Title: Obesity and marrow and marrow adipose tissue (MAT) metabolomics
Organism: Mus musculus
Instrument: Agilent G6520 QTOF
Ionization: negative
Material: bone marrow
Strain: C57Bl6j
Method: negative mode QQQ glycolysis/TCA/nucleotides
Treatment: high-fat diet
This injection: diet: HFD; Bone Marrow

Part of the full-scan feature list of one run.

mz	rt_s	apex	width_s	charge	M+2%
593.670	392	8.0e3	33	-	-
709.588	394	7.3e3	29	-	-
767.544	394	6.7e3	28	1	57
707.591	395	9.2e3	28	-	-
879.470	395	8.3e3	27	1	-
883.462	396	2.0e4	28	1	84
887.458	396	9.6e3	28	-	-
1117.297	397	6.5e3	18	1	87
765.546	398	6.4e3	29	-	-
734.470	415	1.1e4	75	-	-
674.514	419	7.6e3	74	-	-
556.599	419	6.9e3	75	-	-
562.590	420	2.8e4	75	-	-
622.546	420	1.0e4	75	-	-
856.379	421	6.9e3	71	-	-
500.637	422	2.2e4	76	-	-
502.634	423	2.8e4	76	-	-
442.678	423	2.0e4	77	-	-
618.552	423	1.8e4	74	-	-
620.549	423	1.7e4	74	-	-
738.464	423	1.1e4	75	-	-
92.928	424	3.6e4	88	-	-
558.596	424	2.2e4	75	-	-
852.385	424	1.1e4	71	-	-
972.297	424	1.0e4	71	-	-
912.342	424	9.8e3	69	-	-
882.364	424	7.3e3	70	-	-
883.365	424	7.0e3	57	-	-
678.508	425	2.0e4	72	-	-
616.555	425	9.5e3	73	-	-
911.344	425	6.4e3	70	-	-
676.511	426	1.6e4	73	1	-
1026.262	426	9.5e3	69	1	-
648.531	426	8.8e3	71	-	-
619.550	426	7.0e3	69	-	-
736.467	427	1.5e4	74	-	-
970.301	427	1.2e4	71	1	-
386.716	427	1.1e4	76	-	-
764.448	427	7.7e3	67	-	-
850.388	427	6.4e3	71	-	-
796.423	428	2.9e4	73	-	-
968.303	428	9.9e3	71	-	-
823.407	428	7.7e3	69	-	-
650.527	428	7.5e3	70	1	-
448.669	428	6.6e3	76	-	-
446.672	429	1.5e4	75	-	-
1028.259	429	1.3e4	70	-	-
324.763	429	1.2e4	77	-	-
1030.256	429	1.2e4	70	1	61
330.754	429	8.3e3	76	-	-
765.448	429	8.2e3	70	-	-
498.640	429	7.8e3	76	-	-
853.385	429	7.5e3	69	-	-
679.507	429	7.3e3	70	-	-
388.713	429	6.6e3	74	-	-
270.799	430	5.3e4	78	-	-
504.631	430	2.2e4	76	-	-
790.431	430	1.0e4	73	-	-
910.345	430	8.4e3	70	-	-
737.466	430	7.2e3	70	-	-
1086.220	430	6.8e3	65	-	-
266.805	431	4.9e4	78	-	-
792.429	431	2.4e4	73	1	-
444.675	431	2.3e4	77	-	-
825.405	431	7.5e3	70	-	-
794.426	432	3.2e4	73	1	-
94.925	432	2.4e4	89	-	-
272.796	432	1.7e4	77	-	-
798.420	432	1.7e4	72	-	-
564.587	432	1.5e4	73	-	-
854.383	432	1.2e4	70	-	-
506.628	432	1.1e4	76	-	-
800.416	432	7.8e3	73	-	-
1146.178	432	7.2e3	66	-	-
913.342	432	6.6e3	66	-	-
566.584	432	6.5e3	73	-	-
560.593	433	3.2e4	74	-	-
326.760	433	2.3e4	77	-	-
328.757	433	1.9e4	77	-	-
384.719	433	1.2e4	78	-	-
649.530	433	9.2e3	71	-	-
824.406	433	8.3e3	67	-	-
766.446	433	8.2e3	69	-	-
680.505	434	1.3e4	73	-	-
1088.218	434	7.1e3	69	-	-
208.846	435	9.4e3	80	-	-
647.533	435	7.6e3	70	-	-
914.339	435	6.6e3	70	-	-
268.802	436	7.9e4	78	-	-
150.887	436	2.1e4	82	-	-
767.446	436	6.6e3	70	-	-
152.884	440	2.2e4	81	-	-
210.843	440	1.2e4	80	-	-
132.014	440	6.8e3	68	-	-
440.681	445	8.2e3	78	-	-
104.035	447	1.6e4	67	-	-
154.881	456	7.3e3	80	-	-
131.046	459	3.2e4	46	-	-
154.062	464	2.9e4	54	-	-
300.040	470	2.7e4	18	-	-
221.013	470	8.8e3	7	-	-
218.104	471	4.2e4	6	1	-
181.051	471	1.2e4	5	1	-
469.102	471	7.7e3	22	-	-
187.042	473	1.0e5	5	1	22
186.045	473	2.4e4	5	-	-
146.983	473	2.2e4	6	-	-
130.051	473	1.1e4	7	-	-
148.981	473	7.4e3	5	-	-
128.035	474	3.5e4	46	-	-
335.081	474	1.9e4	4	-	-
171.028	474	1.0e4	6	-	-
419.065	475	1.2e4	9	1	-
185.013	475	7.2e3	11	-	-
451.092	476	8.5e4	13	1	5
450.095	476	2.0e4	13	-	-
222.937	483	9.4e3	201	-	-
410.904	488	8.0e3	119	-	-
118.970	489	1.1e4	117	-	-
116.973	492	2.9e4	119	-	-
223.020	495	8.2e3	117	-	-
305.023	496	1.2e4	122	-	-
59.014	497	2.5e4	152	-	-
386.943	497	9.3e3	111	-	-
344.933	497	7.9e3	119	-	-
328.985	499	2.6e4	111	-	-
492.907	499	6.9e3	105	-	-
427.018	500	7.3e3	94	-	-
304.940	501	1.1e4	120	-	-
450.980	502	1.2e4	97	1	-
410.989	503	1.8e4	98	-	-
532.984	504	8.4e3	83	-	-
263.014	504	7.2e3	115	-	-
141.017	505	1.4e5	130	1	-
345.017	505	1.6e4	107	-	-
516.952	505	9.2e3	89	1	-
426.936	505	6.8e3	106	-	-
181.010	506	1.2e4	167	-	-
368.978	507	1.6e4	106	-	-
492.991	508	9.4e3	87	-	-
387.026	508	8.4e3	104	-	-
434.950	513	1.3e4	102	-	-
262.930	513	8.3e3	197	-	-
246.982	515	3.0e4	128	-	-
458.910	516	7.5e3	98	-	-
392.939	517	9.5e3	102	-	-
474.942	517	8.7e3	95	-	-
328.902	518	8.0e3	185	-	-
270.943	519	1.2e4	183	-	-
710.755	519	6.5e3	108	-	-
400.870	519	6.4e3	84	-	-
612.800	521	7.7e3	77	-	-
352.946	522	1.4e4	111	-	-
376.908	523	6.7e3	103	-	-
450.897	523	6.5e3	131	-	-
204.971	524	1.4e4	185	-	-
824.728	524	7.4e3	66	-	-
286.975	525	1.8e4	123	1	-
310.936	530	8.9e3	107	-	-
173.105	562	7.0e3	97	-	-
135.030	584	2.9e4	11	1	-
173.009	591	2.1e4	96	-	-
145.015	591	6.7e3	8	-	-
245.044	596	2.6e4	10	1	-
195.053	598	1.2e4	12	-	-
286.892	599	9.4e3	181	-	-
228.932	601	8.9e3	94	-	-
294.904	603	7.2e3	81	-	-
392.857	605	6.4e3	191	-	-
188.940	606	1.5e4	205	-	-
352.864	606	8.7e3	201	-	-
143.000	614	7.1e3	26	-	-
175.026	617	1.1e5	16	1	2
115.004	617	8.9e3	16	-	-
226.997	617	8.0e3	18	-	-
208.986	619	7.3e3	20	-	-
151.026	620	2.0e5	24	1	1
246.899	620	1.2e4	220	-	-
287.052	632	1.1e4	17	1	-
111.020	632	6.6e3	18	-	-
304.858	639	6.8e3	197	-	-
180.927	644	6.7e3	233	-	-
238.886	644	6.5e3	177	-	-
198.893	651	6.6e3	152	-	-
167.021	697	1.2e5	23	1	1
335.051	697	6.6e3	16	1	-
189.003	697	6.6e3	24	-	-
193.036	698	1.2e4	25	1	-
224.980	698	7.6e3	20	1	36
145.098	714	1.1e4	33	1	-
211.971	722	1.5e4	24	1	32
333.061	722	7.3e3	17	1	-
189.989	724	1.5e4	24	1	35
154.012	725	3.2e4	24	-	-
236.016	725	8.0e3	24	-	-
331.018	729	1.9e4	16	1	-
500.051	729	8.9e3	16	1	-
323.049	730	2.9e4	18	1	-
309.033	730	2.3e4	17	1	3
345.029	730	2.2e4	18	1	-
